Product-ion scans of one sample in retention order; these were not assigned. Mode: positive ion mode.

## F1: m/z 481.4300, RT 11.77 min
[120.9864, 0.35]  [185.8969, 0.41]
[215.0846, 0.32]  [226.9493, 0.37]
[241.1461, 0.35]  [256.2635, 0.32]
[282.3210, 0.37]  [294.1820, 0.32]
[401.3609, 0.34]  [413.2660, 0.40]
[441.2932, 1.00]  [442.2944, 0.28]
[451.2545, 0.37]  [479.3927, 0.35]

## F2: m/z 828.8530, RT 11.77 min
[226.9516, 0.79]  [256.9684, 1.00]
[279.2201, 0.64]  [294.9376, 0.61]
[334.1564, 0.59]  [335.1632, 0.68]
[374.1646, 0.94]  [430.9092, 0.84]
[474.9600, 0.71]  [768.5491, 0.61]
[770.5485, 0.80]  [808.0358, 0.59]
[825.5545, 0.79]  [826.6136, 0.74]

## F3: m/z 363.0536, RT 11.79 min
[90.9772, 0.04]  [111.0331, 0.04]
[158.9635, 0.52]  [160.9678, 0.04]
[162.0097, 0.04]  [195.9845, 0.04]
[222.1070, 0.04]  [226.9505, 1.00]
[237.1123, 0.04]  [294.9487, 0.04]
[305.1771, 0.04]  [360.1422, 0.04]
[361.1472, 0.09]  [361.2345, 0.05]

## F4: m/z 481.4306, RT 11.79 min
[149.0266, 0.27]  [203.0475, 0.28]
[227.9516, 0.39]  [228.2371, 0.25]
[228.2731, 0.33]  [256.2657, 0.37]
[394.6596, 0.27]  [430.9157, 0.27]
[435.3801, 0.26]  [441.2968, 1.00]
[479.2637, 0.30]  [479.3621, 0.26]
[479.4928, 0.26]  [479.7673, 0.33]

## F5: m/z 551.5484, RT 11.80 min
[111.1191, 0.47]  [133.0783, 0.45]
[254.2880, 0.40]  [298.1749, 0.44]
[298.3055, 0.41]  [401.9390, 0.65]
[464.5148, 0.45]  [481.2599, 1.00]
[482.2593, 0.64]  [509.5384, 0.60]
[548.5726, 0.41]  [548.8641, 0.41]
[549.3163, 0.41]  [549.5614, 0.51]

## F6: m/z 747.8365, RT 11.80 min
[122.0980, 0.33]  [158.9645, 0.28]
[253.0795, 0.23]  [439.2652, 0.22]
[474.9390, 0.23]  [523.3219, 0.26]
[635.4498, 0.31]  [683.4257, 0.21]
[687.5441, 0.21]  [709.3833, 1.00]
[710.3850, 0.42]  [711.3783, 0.40]
[712.3677, 0.27]  [745.5508, 0.45]

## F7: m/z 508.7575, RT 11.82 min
[99.0561, 0.39]  [171.0634, 0.38]
[174.0091, 0.43]  [254.2798, 0.73]
[256.2924, 0.36]  [282.3156, 0.63]
[301.3030, 0.42]  [371.1673, 0.38]
[441.2903, 1.00]  [460.2104, 0.37]
[505.5381, 0.73]  [506.2348, 0.39]
[506.5345, 0.50]  [506.5694, 0.62]

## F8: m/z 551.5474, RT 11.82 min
[109.0813, 0.31]  [111.1191, 0.31]
[181.0507, 0.35]  [265.9612, 0.39]
[268.2963, 0.32]  [282.3342, 0.36]
[298.3192, 0.33]  [481.2605, 1.00]
[483.1909, 0.32]  [484.3459, 0.36]
[508.5292, 0.45]  [548.3577, 0.55]
[548.4073, 0.34]  [549.4958, 0.35]

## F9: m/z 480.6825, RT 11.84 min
[127.0332, 0.19]  [141.1322, 0.21]
[149.0274, 0.22]  [218.9333, 0.20]
[226.9582, 0.19]  [232.1285, 0.26]
[256.2627, 0.38]  [297.2891, 0.20]
[327.3404, 0.19]  [345.9035, 0.19]
[441.2948, 1.00]  [442.3028, 0.54]
[478.3257, 0.19]  [478.4049, 0.19]

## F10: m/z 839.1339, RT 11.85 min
[158.9624, 0.20]  [226.9514, 1.00]
[294.9386, 0.19]  [430.9144, 0.25]
[494.5902, 0.09]  [498.9017, 0.16]
[566.8891, 0.26]  [634.8779, 0.26]
[635.8738, 0.15]  [702.8650, 0.43]
[761.6056, 0.10]  [770.8505, 0.16]
[771.4907, 0.17]  [809.0029, 0.10]

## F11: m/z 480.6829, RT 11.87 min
[102.0913, 0.17]  [228.2276, 0.16]
[252.1583, 0.29]  [256.2632, 1.00]
[284.2876, 0.25]  [310.3049, 0.16]
[343.1443, 0.17]  [388.7246, 0.19]
[434.8901, 0.18]  [441.2940, 0.45]
[442.2963, 0.27]  [464.5262, 0.18]
[478.2385, 0.24]  [478.3255, 0.19]

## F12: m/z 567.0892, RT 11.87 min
[129.9882, 0.16]  [158.9624, 0.54]
[226.9510, 1.00]  [266.2792, 0.16]
[283.3183, 0.17]  [294.9393, 0.35]
[362.9258, 0.99]  [363.9389, 0.18]
[430.9144, 0.65]  [464.5176, 0.21]
[467.3740, 0.17]  [498.9142, 0.16]
[520.5775, 0.17]  [564.4599, 0.28]

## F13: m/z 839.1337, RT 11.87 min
[158.9641, 0.17]  [217.0981, 0.13]
[226.9496, 1.00]  [227.9545, 0.13]
[279.1201, 0.10]  [294.9380, 0.16]
[362.9263, 0.52]  [430.9175, 0.21]
[566.8871, 0.25]  [702.8689, 0.49]
[703.4910, 0.10]  [704.5248, 0.10]
[704.8598, 0.10]  [771.4811, 0.22]

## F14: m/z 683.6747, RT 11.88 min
[147.0678, 0.39]  [181.0447, 0.38]
[226.9533, 1.00]  [253.0691, 0.52]
[341.0333, 0.38]  [362.9207, 0.72]
[392.9181, 0.37]  [441.3125, 0.37]
[445.0156, 0.38]  [494.5701, 0.43]
[605.9038, 0.36]  [613.3317, 0.75]
[681.3759, 0.44]  [681.4424, 0.37]

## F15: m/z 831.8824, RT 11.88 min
[226.9508, 1.00]  [261.1445, 0.46]
[270.9756, 0.53]  [305.1665, 0.38]
[334.1560, 0.37]  [580.3943, 0.44]
[658.4255, 0.38]  [659.4186, 0.46]
[719.4778, 0.68]  [720.4625, 0.42]
[770.5497, 0.72]  [771.5555, 0.46]
[826.4031, 0.39]  [829.5376, 0.61]

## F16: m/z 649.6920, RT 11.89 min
[167.0727, 0.15]  [211.0592, 0.15]
[213.0747, 0.30]  [226.9510, 0.27]
[423.1948, 0.24]  [430.9208, 0.24]
[447.9076, 0.21]  [477.3164, 0.28]
[478.3248, 0.20]  [481.2632, 0.17]
[535.3239, 0.33]  [537.3368, 0.35]
[589.4465, 0.32]  [647.4496, 1.00]

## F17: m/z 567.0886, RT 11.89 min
[158.9644, 0.70]  [226.9523, 0.57]
[254.3186, 0.11]  [265.9609, 0.10]
[294.9384, 0.41]  [295.9532, 0.10]
[362.9261, 1.00]  [363.9309, 0.19]
[430.9157, 0.29]  [431.9113, 0.14]
[498.2758, 0.10]  [499.9073, 0.10]
[501.1226, 0.10]  [565.3262, 0.10]

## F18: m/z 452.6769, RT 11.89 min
[158.9623, 0.75]  [218.9192, 0.91]
[242.2820, 0.75]  [314.1664, 0.68]
[337.1924, 0.68]  [371.1831, 0.81]
[385.1441, 1.00]  [385.2925, 0.81]
[407.9343, 0.91]  [414.2668, 0.68]
[445.0923, 0.75]  [450.2091, 0.81]

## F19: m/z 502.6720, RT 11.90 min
[158.9677, 0.88]  [175.0189, 0.55]
[184.8892, 1.00]  [226.9536, 0.95]
[227.9552, 0.58]  [228.9603, 0.59]
[240.2636, 0.57]  [289.7895, 0.60]
[320.8608, 0.58]  [373.2101, 0.82]
[437.2344, 0.93]  [458.9500, 0.59]
[500.5213, 0.88]  [500.5793, 0.59]

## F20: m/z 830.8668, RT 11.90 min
[226.9471, 0.60]  [277.1072, 0.39]
[288.1575, 0.55]  [306.1683, 0.41]
[334.1632, 0.74]  [403.2855, 0.39]
[538.3792, 0.57]  [556.8512, 0.49]
[607.3367, 0.49]  [710.5217, 0.39]
[718.4491, 0.39]  [719.4742, 0.43]
[770.5566, 0.66]  [828.5608, 1.00]

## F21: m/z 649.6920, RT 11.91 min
[213.0757, 0.26]  [231.0783, 0.20]
[243.1748, 0.14]  [305.1715, 0.29]
[423.1942, 0.29]  [447.8958, 0.17]
[478.3181, 0.15]  [535.3211, 0.24]
[536.3245, 0.20]  [537.3522, 0.32]
[538.3326, 0.19]  [589.4479, 0.37]
[647.3805, 0.17]  [647.4509, 1.00]

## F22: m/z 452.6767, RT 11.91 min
[228.2772, 0.96]  [257.3059, 0.75]
[318.9958, 1.00]  [325.1739, 0.85]
[332.1253, 0.87]  [371.1639, 0.71]
[385.1637, 0.92]  [385.2340, 0.71]
[387.1775, 0.69]  [413.2688, 0.85]
[450.3091, 0.96]  [450.4569, 0.77]

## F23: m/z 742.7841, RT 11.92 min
[200.9538, 0.41]  [205.0868, 0.82]
[226.9498, 0.73]  [233.0841, 0.48]
[251.0893, 1.00]  [265.9622, 0.46]
[306.1276, 0.39]  [430.9140, 0.42]
[469.9230, 0.81]  [537.9174, 0.52]
[630.3932, 0.41]  [633.4327, 0.92]
[635.3709, 0.46]  [687.4867, 0.40]

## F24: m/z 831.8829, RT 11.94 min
[214.1550, 0.22]  [226.9494, 1.00]
[288.1574, 0.33]  [295.1115, 0.35]
[317.1643, 0.26]  [333.3701, 0.27]
[453.3712, 0.21]  [601.3828, 0.22]
[702.8781, 0.22]  [719.4685, 0.40]
[720.4767, 0.35]  [770.5748, 0.27]
[771.5554, 0.25]  [829.7063, 0.28]

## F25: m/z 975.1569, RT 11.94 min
[226.9497, 0.21]  [265.9672, 0.07]
[294.9352, 0.11]  [362.9297, 0.15]
[430.9136, 0.31]  [431.9125, 0.09]
[494.5679, 1.00]  [495.5694, 0.47]
[498.9029, 0.17]  [566.8912, 0.10]
[838.8407, 0.14]  [839.8472, 0.08]
[906.8183, 0.09]  [971.8146, 0.08]

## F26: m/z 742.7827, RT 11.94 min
[205.0858, 0.41]  [226.9510, 0.38]
[251.0926, 1.00]  [269.0996, 0.47]
[306.1309, 0.24]  [401.9356, 0.24]
[403.2002, 0.24]  [430.9153, 0.58]
[572.3880, 0.30]  [632.4151, 0.25]
[633.4346, 0.39]  [684.5137, 0.39]
[685.5255, 0.31]  [687.4767, 0.72]

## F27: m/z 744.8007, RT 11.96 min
[205.0864, 0.39]  [226.9477, 0.42]
[233.0821, 0.69]  [251.0909, 0.98]
[269.1014, 1.00]  [290.1351, 0.25]
[305.1737, 0.24]  [460.2717, 0.24]
[572.3922, 0.43]  [575.3555, 0.93]
[627.4546, 0.26]  [684.5163, 0.29]
[687.4800, 0.81]  [742.5197, 0.58]

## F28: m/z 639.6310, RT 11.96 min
[165.0507, 0.58]  [185.0759, 0.56]
[188.1448, 0.52]  [221.9738, 0.56]
[226.9479, 1.00]  [229.0708, 0.58]
[282.2844, 0.55]  [336.9294, 0.59]
[362.9459, 0.57]  [363.9380, 0.58]
[489.2902, 0.64]  [529.3082, 0.53]
[569.3076, 0.88]  [637.4322, 0.53]

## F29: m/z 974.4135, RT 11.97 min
[226.9506, 0.45]  [227.9558, 0.06]
[362.9243, 0.20]  [363.9243, 0.05]
[430.9126, 0.10]  [494.5645, 1.00]
[495.5708, 0.35]  [496.5707, 0.06]
[498.8913, 0.05]  [566.8729, 0.06]
[634.8792, 0.12]  [702.8715, 0.07]
[838.8339, 0.09]  [906.8395, 0.06]

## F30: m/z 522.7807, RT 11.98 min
[226.9551, 0.06]  [252.8752, 0.05]
[256.2585, 0.05]  [270.3124, 0.17]
[271.3164, 0.07]  [388.8473, 0.06]
[480.5132, 1.00]  [481.5172, 0.27]
[486.7969, 0.07]  [503.3027, 0.05]
[519.8252, 0.06]  [520.5826, 0.22]

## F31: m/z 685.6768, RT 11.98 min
[197.9785, 0.06]  [199.1000, 0.06]
[202.2147, 0.06]  [203.0673, 0.06]
[226.9510, 0.21]  [362.9318, 0.06]
[430.9031, 0.07]  [496.2643, 0.06]
[598.3354, 0.06]  [617.3604, 0.06]
[665.5781, 0.06]  [668.4510, 0.06]
[683.4316, 1.00]  [683.5206, 0.06]

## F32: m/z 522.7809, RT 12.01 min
[184.8929, 0.08]  [228.2311, 0.06]
[229.2393, 0.06]  [268.3008, 0.10]
[270.3124, 0.15]  [271.3202, 0.09]
[320.9599, 0.06]  [462.7055, 0.07]
[467.2710, 0.07]  [478.5522, 0.06]
[480.5120, 1.00]  [481.5157, 0.31]
[485.2881, 0.07]  [520.5765, 0.08]

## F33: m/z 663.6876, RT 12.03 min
[158.9630, 0.13]  [226.9520, 0.10]
[362.9261, 0.12]  [383.1406, 0.23]
[430.9180, 0.06]  [439.2014, 0.53]
[440.2052, 0.10]  [495.2639, 1.00]
[496.2653, 0.19]  [551.3295, 0.27]
[552.3336, 0.06]  [607.3879, 0.21]
[608.3968, 0.15]  [661.4656, 0.52]

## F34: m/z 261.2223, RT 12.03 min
[102.0350, 0.81]  [244.8901, 0.53]
[259.0809, 0.69]  [259.1168, 0.58]
[259.2052, 0.64]  [259.2813, 1.00]

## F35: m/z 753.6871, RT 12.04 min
[94.0639, 0.24]  [158.9629, 0.05]
[226.9460, 0.09]  [362.9247, 0.10]
[368.1215, 0.05]  [419.2474, 0.06]
[419.7558, 0.05]  [532.3563, 0.05]
[683.4318, 0.06]  [685.4349, 1.00]
[686.4424, 0.41]  [687.4396, 0.08]
[711.3798, 0.06]  [750.5054, 0.05]

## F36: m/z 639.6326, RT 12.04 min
[197.1981, 0.65]  [225.0749, 0.64]
[226.9520, 0.96]  [243.9537, 0.65]
[261.1349, 0.79]  [265.9593, 0.87]
[283.2531, 0.85]  [320.1439, 0.75]
[360.2079, 0.71]  [360.6991, 0.65]
[362.9171, 0.86]  [569.3206, 1.00]
[606.9047, 0.67]  [609.4406, 0.71]

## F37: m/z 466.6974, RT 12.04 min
[129.9837, 0.35]  [158.9619, 0.52]
[166.0900, 0.33]  [197.9757, 0.27]
[226.9507, 0.50]  [261.1349, 0.27]
[265.9592, 1.00]  [270.3143, 0.33]
[295.9387, 0.30]  [329.1646, 0.26]
[329.2465, 0.29]  [351.2010, 0.33]
[463.2600, 0.33]  [463.7768, 0.65]

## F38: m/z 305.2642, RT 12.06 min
[170.1434, 0.36]  [228.1531, 0.31]
[234.8840, 0.43]  [299.0039, 0.31]
[303.1042, 1.00]  [303.1328, 0.70]

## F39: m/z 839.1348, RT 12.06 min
[158.9632, 0.05]  [173.0769, 1.00]
[174.0832, 0.07]  [175.1241, 0.05]
[176.1438, 0.06]  [226.9521, 0.36]
[362.9236, 0.04]  [430.9114, 0.12]
[498.8914, 0.06]  [566.8864, 0.11]
[634.8799, 0.08]  [685.4271, 0.04]
[702.8607, 0.16]  [770.8485, 0.04]

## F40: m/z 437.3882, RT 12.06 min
[221.9678, 0.81]  [222.8849, 1.00]
[236.9881, 0.50]  [263.1327, 0.94]
[268.0522, 0.72]  [268.3129, 0.87]
[298.9729, 0.80]  [303.1541, 0.70]
[315.3522, 0.74]  [419.2198, 0.83]
[435.1480, 0.96]  [435.2369, 0.57]

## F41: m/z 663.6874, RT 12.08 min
[226.0804, 0.04]  [226.9512, 0.05]
[362.9259, 0.07]  [383.1402, 0.07]
[437.2129, 0.06]  [439.2032, 0.27]
[440.2039, 0.06]  [495.2664, 0.44]
[496.2687, 0.15]  [549.3403, 0.09]
[551.3279, 0.10]  [607.3911, 0.30]
[608.3953, 0.11]  [661.4664, 1.00]

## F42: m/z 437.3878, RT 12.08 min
[193.1178, 0.94]  [213.0557, 0.92]
[300.9637, 0.58]  [305.1778, 1.00]
[312.2717, 0.90]  [320.8679, 0.77]
[369.1654, 0.77]  [369.1998, 0.81]
[371.1524, 0.88]  [371.9464, 0.79]
[434.7585, 0.77]  [435.2267, 0.77]
[435.2820, 0.58]  [435.3312, 0.75]

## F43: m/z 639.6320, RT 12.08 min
[111.0397, 0.74]  [165.0125, 0.58]
[197.0952, 0.81]  [226.9541, 0.60]
[268.2969, 0.62]  [286.3075, 0.63]
[296.3470, 0.68]  [364.1700, 0.60]
[422.8830, 0.60]  [438.8216, 0.59]
[466.7301, 0.60]  [467.3344, 1.00]
[594.6095, 0.64]  [637.3845, 0.75]

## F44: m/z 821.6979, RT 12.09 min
[158.9874, 0.08]  [160.1367, 0.08]
[162.1275, 0.19]  [226.9503, 0.30]
[265.9600, 0.10]  [362.9270, 0.08]
[492.7963, 0.08]  [524.3760, 0.09]
[685.4321, 1.00]  [686.4387, 0.39]
[687.4345, 0.14]  [688.4427, 0.08]
[688.5007, 0.09]  [819.4893, 0.10]

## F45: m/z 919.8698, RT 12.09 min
[158.9637, 0.07]  [187.0576, 0.05]
[226.9545, 0.07]  [257.0624, 0.06]
[257.0998, 1.00]  [258.1028, 0.13]
[259.0774, 0.08]  [259.1099, 0.20]
[261.1292, 0.13]  [262.1371, 0.06]
[311.1157, 0.05]  [442.3036, 0.04]
[650.8414, 0.06]  [685.4340, 0.05]

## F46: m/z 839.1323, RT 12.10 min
[158.9629, 0.14]  [173.0774, 1.00]
[175.1247, 0.13]  [176.1437, 0.16]
[178.1547, 0.10]  [226.9511, 0.70]
[282.1655, 0.12]  [346.1655, 0.28]
[364.1734, 0.11]  [430.9082, 0.19]
[566.8823, 0.20]  [634.8784, 0.12]
[702.8588, 0.14]  [782.5511, 0.11]

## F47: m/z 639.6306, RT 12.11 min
[129.9883, 0.37]  [155.0748, 0.43]
[163.0676, 0.38]  [213.1222, 0.44]
[223.0571, 0.42]  [225.0755, 1.00]
[243.0889, 0.37]  [265.9645, 0.59]
[363.9340, 0.43]  [364.9293, 0.42]
[469.9288, 0.45]  [569.3097, 0.59]
[615.6611, 0.46]  [637.3989, 0.61]

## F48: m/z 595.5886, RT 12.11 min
[158.9677, 0.56]  [226.9503, 0.58]
[246.1156, 0.51]  [268.2974, 0.47]
[294.9368, 0.53]  [362.9231, 0.66]
[430.9101, 1.00]  [525.2230, 0.45]
[525.2794, 0.84]  [525.8297, 0.46]
[526.2934, 0.53]  [527.2817, 0.47]
[531.6361, 0.48]  [593.3807, 0.60]

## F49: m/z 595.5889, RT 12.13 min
[142.0629, 0.36]  [158.9614, 0.62]
[226.9473, 0.85]  [254.2870, 0.55]
[362.9249, 0.54]  [375.1572, 0.37]
[492.5498, 0.46]  [493.2065, 0.46]
[493.5591, 0.38]  [494.5641, 0.42]
[509.2690, 0.47]  [525.2838, 1.00]
[526.2877, 0.46]  [561.4200, 0.40]

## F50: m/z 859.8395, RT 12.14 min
[158.9612, 0.33]  [174.1536, 0.22]
[199.1264, 0.22]  [200.1236, 0.23]
[201.0722, 0.44]  [226.9501, 1.00]
[265.9625, 0.31]  [393.1197, 0.25]
[430.9179, 0.33]  [475.0503, 0.22]
[488.7928, 0.22]  [498.9015, 0.26]
[685.4259, 0.31]  [857.1824, 0.33]

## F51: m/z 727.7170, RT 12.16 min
[661.4636, 0.07]  [662.4666, 0.03]
[685.4342, 1.00]  [686.4368, 0.44]
[687.4397, 0.11]  [688.4474, 0.03]

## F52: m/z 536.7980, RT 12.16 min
[129.9862, 0.54]  [158.9641, 0.37]
[254.2930, 0.43]  [265.9634, 1.00]
[282.2879, 0.43]  [289.8097, 0.37]
[299.3036, 0.50]  [334.4027, 0.38]
[362.1638, 0.40]  [401.9425, 0.45]
[403.2253, 0.46]  [453.8034, 0.36]
[492.5538, 0.40]  [534.8386, 0.40]

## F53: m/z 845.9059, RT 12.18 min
[226.9521, 0.56]  [265.9619, 0.28]
[279.0863, 1.00]  [297.0966, 0.67]
[346.1628, 0.32]  [733.4883, 0.34]
[782.5607, 0.31]  [783.5864, 0.24]
[785.5889, 0.52]  [786.5895, 0.28]
[842.5707, 0.91]  [843.4950, 0.43]
[843.5728, 0.83]  [844.1012, 0.32]

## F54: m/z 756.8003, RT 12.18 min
[158.9596, 0.31]  [226.9501, 0.47]
[246.1505, 0.36]  [265.9618, 0.36]
[274.1401, 0.37]  [292.1500, 0.31]
[320.1481, 1.00]  [321.1491, 0.56]
[472.2658, 0.32]  [584.3966, 0.52]
[585.3951, 0.25]  [644.4124, 0.48]
[685.4260, 0.26]  [696.5184, 0.27]

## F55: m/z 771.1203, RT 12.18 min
[108.0784, 0.19]  [158.9628, 0.32]
[226.9489, 1.00]  [227.9599, 0.08]
[251.0953, 0.08]  [265.9639, 0.13]
[362.9260, 0.30]  [430.9137, 0.24]
[469.9202, 0.10]  [498.9001, 0.23]
[566.8893, 0.25]  [634.8790, 0.19]
[702.8598, 0.11]  [767.5375, 0.09]

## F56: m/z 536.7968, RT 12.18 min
[158.9621, 0.34]  [173.0816, 0.34]
[265.9602, 1.00]  [281.0494, 0.50]
[284.0529, 0.38]  [284.2998, 0.48]
[284.3302, 0.34]  [294.1077, 0.46]
[303.1443, 0.41]  [495.5250, 0.36]
[503.1021, 0.77]  [516.2968, 0.36]
[534.5527, 0.37]  [534.8356, 0.70]

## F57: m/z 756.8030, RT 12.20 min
[226.9520, 0.57]  [230.1538, 0.31]
[256.1313, 1.00]  [274.1435, 0.32]
[275.1423, 0.38]  [302.1382, 0.37]
[317.1656, 0.32]  [320.1491, 0.80]
[321.1515, 0.43]  [430.9102, 0.38]
[472.2687, 0.30]  [584.3881, 0.98]
[644.4150, 0.55]  [696.5131, 0.88]

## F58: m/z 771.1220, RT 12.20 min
[158.9641, 0.19]  [209.0493, 0.09]
[226.9515, 1.00]  [343.3262, 0.08]
[362.9247, 0.20]  [430.9139, 0.35]
[441.2807, 0.08]  [469.9227, 0.12]
[498.9001, 0.33]  [499.9077, 0.09]
[566.8834, 0.29]  [568.9005, 0.14]
[634.8709, 0.15]  [709.4658, 0.09]

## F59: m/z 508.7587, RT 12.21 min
[165.0919, 0.37]  [254.2789, 0.59]
[256.2678, 0.77]  [283.3198, 0.77]
[300.0963, 0.38]  [353.1628, 0.41]
[373.1873, 0.37]  [437.2436, 0.53]
[441.2968, 0.71]  [466.4945, 1.00]
[499.6942, 0.43]  [506.5542, 0.38]
[506.8008, 0.44]  [507.0741, 0.41]

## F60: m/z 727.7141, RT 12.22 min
[122.0921, 0.07]  [181.7908, 0.07]
[225.0840, 0.07]  [309.1359, 0.08]
[354.3412, 0.06]  [549.3332, 0.09]
[658.4958, 0.09]  [661.4625, 0.11]
[662.4793, 0.11]  [663.4764, 0.08]
[685.4371, 1.00]  [686.1580, 0.08]
[686.4404, 0.44]  [687.4448, 0.25]

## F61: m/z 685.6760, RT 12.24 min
[107.9705, 0.05]  [129.9886, 0.06]
[150.1222, 0.08]  [226.9492, 0.18]
[362.9251, 0.10]  [380.9382, 0.05]
[430.9145, 0.06]  [451.5304, 0.05]
[483.2750, 0.05]  [525.3018, 0.05]
[621.4133, 0.06]  [682.4333, 0.07]
[683.4329, 1.00]  [683.5498, 0.05]

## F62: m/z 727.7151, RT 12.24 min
[122.0975, 0.08]  [123.0970, 0.09]
[226.9504, 0.08]  [265.9688, 0.05]
[347.2529, 0.06]  [430.9070, 0.06]
[661.4673, 0.06]  [685.4339, 1.00]
[686.4384, 0.25]  [687.4401, 0.14]
[688.4504, 0.05]  [703.4382, 0.06]
[725.2623, 0.07]  [725.5178, 0.06]

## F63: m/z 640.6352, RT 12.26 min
[200.9553, 0.75]  [228.9628, 0.79]
[265.9684, 0.87]  [266.9689, 0.76]
[379.2816, 0.82]  [393.2177, 0.81]
[407.1230, 0.68]  [422.4250, 0.76]
[437.1727, 0.72]  [515.2844, 0.75]
[569.3128, 1.00]  [570.3160, 0.76]
[589.3809, 0.69]  [607.8911, 0.94]

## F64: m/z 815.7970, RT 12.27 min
[133.0856, 0.49]  [150.1257, 0.78]
[158.9635, 0.77]  [226.9523, 1.00]
[243.9390, 0.69]  [265.9579, 0.68]
[362.9233, 0.70]  [401.9348, 0.48]
[466.5416, 0.55]  [467.5306, 0.49]
[472.9182, 0.70]  [494.5654, 0.98]
[612.8913, 0.52]  [704.4646, 0.50]

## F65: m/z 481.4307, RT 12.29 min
[121.0677, 0.36]  [200.0958, 0.34]
[226.9487, 0.90]  [256.2995, 0.38]
[269.3052, 0.34]  [282.3216, 0.39]
[341.1137, 0.34]  [367.1878, 0.34]
[413.2676, 0.39]  [434.2527, 0.35]
[439.4973, 0.37]  [441.2921, 1.00]
[442.2959, 0.35]  [478.4010, 0.34]

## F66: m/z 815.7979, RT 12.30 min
[122.0989, 0.27]  [150.1269, 0.44]
[158.9624, 0.22]  [174.0857, 0.26]
[187.0631, 0.22]  [226.9504, 1.00]
[265.9616, 0.21]  [270.9764, 0.42]
[381.9254, 0.26]  [428.3843, 0.23]
[430.9059, 0.27]  [495.5760, 0.29]
[679.1763, 0.27]  [813.4877, 0.35]

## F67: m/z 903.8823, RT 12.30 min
[199.9945, 0.10]  [226.9508, 1.00]
[292.9860, 0.10]  [357.1489, 0.09]
[362.9247, 0.52]  [430.9163, 0.28]
[498.9127, 0.12]  [547.3096, 0.09]
[566.8845, 0.26]  [574.3381, 0.10]
[634.8767, 0.13]  [702.8608, 0.21]
[770.8383, 0.17]  [868.5397, 0.11]

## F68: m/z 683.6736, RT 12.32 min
[90.9774, 0.51]  [125.1098, 0.42]
[155.0652, 0.48]  [158.9633, 0.54]
[179.0672, 0.40]  [190.9916, 0.40]
[223.0813, 0.41]  [226.9522, 1.00]
[311.3020, 0.43]  [367.2257, 0.50]
[548.4085, 0.45]  [613.3340, 0.64]
[680.4651, 0.54]  [681.5020, 0.71]

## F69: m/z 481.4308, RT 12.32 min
[108.0779, 0.49]  [195.1251, 0.47]
[226.1261, 0.60]  [226.9458, 0.83]
[226.9887, 0.47]  [265.9631, 0.47]
[269.3047, 0.53]  [276.9442, 0.50]
[295.0843, 0.48]  [308.1257, 0.44]
[411.2284, 0.45]  [441.2954, 1.00]
[442.2927, 0.67]  [478.5096, 0.51]

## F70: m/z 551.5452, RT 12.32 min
[126.0642, 0.44]  [158.9634, 1.00]
[196.1270, 0.46]  [199.0944, 0.76]
[227.9491, 0.45]  [246.1160, 0.51]
[252.2727, 0.45]  [273.1491, 0.45]
[315.1159, 0.53]  [481.2554, 0.68]
[492.5563, 0.77]  [541.8577, 0.52]
[548.4716, 0.99]  [549.2943, 0.62]

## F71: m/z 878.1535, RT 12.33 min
[158.9657, 0.13]  [217.1053, 0.12]
[226.9505, 1.00]  [265.9620, 0.23]
[266.9670, 0.17]  [362.9236, 0.22]
[430.9097, 0.24]  [466.5295, 0.14]
[485.3022, 0.13]  [498.9106, 0.15]
[566.8876, 0.14]  [673.8932, 0.13]
[815.5173, 0.25]  [875.5045, 0.13]

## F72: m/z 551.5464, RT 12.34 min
[156.0738, 0.35]  [226.9523, 0.46]
[256.2574, 0.66]  [265.9625, 0.49]
[268.3013, 0.36]  [284.2989, 0.33]
[481.2635, 1.00]  [482.2578, 0.59]
[493.5818, 0.36]  [494.5549, 0.48]
[503.2380, 0.49]  [548.4703, 0.57]
[549.4797, 0.38]  [549.6196, 0.45]

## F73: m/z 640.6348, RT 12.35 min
[226.9509, 1.00]  [265.9644, 0.91]
[265.9969, 0.60]  [283.2712, 0.65]
[287.1459, 0.83]  [294.9401, 0.63]
[337.2368, 0.64]  [469.9244, 0.67]
[524.3203, 0.64]  [549.6196, 0.61]
[553.2925, 0.64]  [569.3099, 0.77]
[585.3524, 0.68]  [637.4219, 0.73]

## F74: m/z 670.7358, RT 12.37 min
[226.9501, 1.00]  [227.9578, 0.29]
[265.9595, 0.57]  [312.2995, 0.24]
[362.9250, 0.29]  [430.9156, 0.28]
[446.2484, 0.37]  [447.2591, 0.27]
[469.9215, 0.33]  [558.3748, 0.80]
[559.3848, 0.44]  [566.8822, 0.23]
[667.3934, 0.37]  [668.4099, 0.32]

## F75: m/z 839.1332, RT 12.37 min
[133.9867, 0.08]  [147.0849, 0.08]
[158.9623, 0.17]  [173.0760, 0.11]
[226.9510, 1.00]  [235.0789, 0.07]
[242.9232, 0.07]  [362.9222, 0.15]
[430.9123, 0.28]  [498.8995, 0.20]
[566.8849, 0.33]  [634.8748, 0.30]
[702.8657, 0.25]  [770.8802, 0.07]

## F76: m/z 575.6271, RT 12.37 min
[158.9646, 0.29]  [226.9453, 0.55]
[239.0453, 0.29]  [243.9478, 0.30]
[351.1779, 0.93]  [352.1796, 0.40]
[355.1992, 0.28]  [401.4329, 0.34]
[441.2935, 0.53]  [447.9006, 0.31]
[463.2990, 1.00]  [464.3078, 0.61]
[572.5460, 0.44]  [573.5098, 0.44]

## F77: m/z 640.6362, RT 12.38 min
[129.9952, 0.47]  [150.1248, 0.56]
[188.9892, 0.50]  [226.9530, 1.00]
[282.3176, 0.43]  [351.1708, 0.42]
[375.1997, 0.42]  [569.3146, 0.51]
[570.3129, 0.57]  [575.4313, 0.87]
[607.3853, 0.44]  [637.3877, 0.40]
[637.4875, 0.46]  [637.5276, 0.44]

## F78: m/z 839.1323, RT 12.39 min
[158.9642, 0.11]  [173.0760, 0.12]
[226.9506, 1.00]  [279.0821, 0.09]
[362.9229, 0.12]  [430.9125, 0.24]
[566.8890, 0.31]  [567.8775, 0.09]
[605.9161, 0.08]  [634.8736, 0.31]
[702.8591, 0.29]  [703.8613, 0.08]
[770.8452, 0.10]  [771.4848, 0.10]

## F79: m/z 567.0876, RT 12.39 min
[158.9625, 0.54]  [181.0467, 0.26]
[199.0574, 0.40]  [226.9501, 0.78]
[265.9565, 0.20]  [294.9371, 0.76]
[362.9254, 1.00]  [363.9286, 0.25]
[423.3204, 0.25]  [430.9131, 0.98]
[431.9140, 0.24]  [564.6021, 0.23]
[565.3345, 0.50]  [565.3666, 0.23]

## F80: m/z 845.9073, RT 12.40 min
[226.9497, 0.53]  [233.0774, 0.27]
[261.0773, 0.23]  [265.9592, 0.36]
[279.0862, 1.00]  [280.0896, 0.36]
[297.0942, 0.57]  [430.9104, 0.20]
[575.4242, 0.22]  [576.4277, 0.22]
[775.4231, 0.19]  [785.6016, 0.27]
[843.4960, 0.22]  [843.6040, 0.51]

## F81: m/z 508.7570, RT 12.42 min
[129.9883, 0.82]  [254.2788, 1.00]
[256.2926, 0.85]  [296.3533, 0.66]
[366.1620, 0.79]  [371.1588, 0.84]
[377.1562, 0.63]  [410.8767, 0.67]
[419.1545, 0.63]  [437.2358, 0.63]
[442.2914, 0.66]  [451.7747, 0.65]
[475.8268, 0.94]  [498.2349, 0.62]

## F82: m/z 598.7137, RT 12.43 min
[108.0811, 0.17]  [158.9617, 0.40]
[181.0471, 0.32]  [199.0604, 0.46]
[226.9527, 0.65]  [256.9607, 0.16]
[294.9412, 0.18]  [311.1876, 0.25]
[362.9258, 0.31]  [430.9117, 0.18]
[566.8900, 0.16]  [595.3807, 0.91]
[596.3812, 1.00]  [596.6452, 0.16]

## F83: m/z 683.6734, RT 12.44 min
[150.1318, 1.00]  [192.1124, 0.59]
[194.0895, 0.50]  [226.9505, 0.58]
[232.9847, 0.60]  [255.9298, 0.52]
[360.2200, 0.52]  [488.8724, 0.60]
[498.8975, 0.59]  [546.9041, 0.70]
[613.3373, 0.83]  [619.5043, 0.63]
[660.4097, 0.51]  [664.8815, 0.56]

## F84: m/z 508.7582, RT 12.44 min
[126.0709, 0.52]  [215.2367, 0.48]
[230.9269, 0.51]  [265.9625, 1.00]
[270.3324, 0.57]  [436.4818, 0.46]
[437.2396, 0.58]  [439.1424, 0.48]
[441.3000, 0.87]  [442.2996, 0.76]
[455.2500, 0.46]  [469.3203, 0.85]
[506.4117, 0.54]  [506.5609, 0.48]

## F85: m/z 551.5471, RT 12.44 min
[95.0863, 0.34]  [181.0485, 0.94]
[199.0574, 0.72]  [215.0937, 0.33]
[226.9515, 0.60]  [254.2779, 0.37]
[268.3326, 0.31]  [282.3180, 0.41]
[481.2626, 1.00]  [482.2611, 0.56]
[493.5592, 0.37]  [508.5477, 0.53]
[548.5800, 0.49]  [549.2983, 0.51]

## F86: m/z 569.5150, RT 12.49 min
[158.9649, 0.39]  [226.9507, 1.00]
[265.9587, 0.40]  [268.2981, 0.30]
[282.3150, 0.30]  [294.9383, 0.46]
[362.9256, 0.62]  [386.2698, 0.34]
[430.9126, 0.67]  [522.5872, 0.30]
[527.4352, 0.40]  [551.3672, 0.40]
[566.6258, 0.39]  [567.6278, 0.33]

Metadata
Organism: Cyanobacteria
Instrument: maXis
Preparation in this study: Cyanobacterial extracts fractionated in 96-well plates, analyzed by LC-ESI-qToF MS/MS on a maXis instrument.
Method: LC-ESI-qToF MS/MS, maXis
Dataset: Cyanobacteria
Accession: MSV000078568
